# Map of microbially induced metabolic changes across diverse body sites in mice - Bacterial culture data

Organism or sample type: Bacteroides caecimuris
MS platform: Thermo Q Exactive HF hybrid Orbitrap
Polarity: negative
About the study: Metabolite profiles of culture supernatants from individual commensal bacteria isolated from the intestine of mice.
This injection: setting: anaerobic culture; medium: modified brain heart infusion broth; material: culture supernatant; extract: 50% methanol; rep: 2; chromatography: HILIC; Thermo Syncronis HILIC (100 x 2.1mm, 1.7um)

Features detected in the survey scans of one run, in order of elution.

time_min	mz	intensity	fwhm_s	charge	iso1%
1.65	206.988	2.1e4	4	-	-
1.65	394.126	1.6e4	5	-	-
1.66	187.941	1.0e5	19	-	-
1.66	263.043	6.4e4	7	-	-
1.66	344.123	5.2e4	15	1	38
1.66	158.938	3.3e4	14	-	-
1.66	128.928	3.1e4	16	-	-
1.66	116.681	2.4e4	6	-	-
1.66	196.061	2.3e4	4	-	-
1.66	225.915	1.7e4	3	-	-
1.66	130.033	1.6e4	4	-	-
1.66	243.097	1.5e4	7	-	-
1.66	226.799	1.4e4	6	-	-
1.67	136.862	9.1e4	14	-	-
1.67	169.833	2.4e4	4	-	-
1.67	88.988	2.1e4	10	-	-
1.67	115.003	2.0e4	16	-	-
1.67	117.352	1.9e4	10	-	-
1.67	116.687	1.8e4	4	-	-
1.67	265.040	1.7e4	7	-	-
1.67	178.940	1.7e4	4	-	-
1.67	188.941	1.6e4	7	-	-
1.68	117.011	9.0e4	2	-	-
1.68	224.802	5.8e4	18	-	-
1.68	232.931	4.9e4	17	-	-
1.68	167.836	3.4e4	4	-	-
1.68	271.931	2.9e4	3	-	-
1.68	226.801	2.8e4	6	-	-
1.68	117.367	2.6e4	6	-	-
1.68	109.933	2.1e4	16	-	-
1.68	277.859	1.6e4	3	-	-
1.68	309.999	1.6e4	3	-	-
1.69	117.008	1.2e5	2	-	-
1.69	214.917	4.9e4	6	-	-
1.69	279.856	2.4e4	2	-	-
1.69	229.936	2.1e4	20	-	-
1.69	410.051	2.1e4	3	-	-
1.69	216.915	1.9e4	7	-	-
1.69	84.938	1.6e4	5	-	-
1.69	117.324	1.6e4	5	-	-
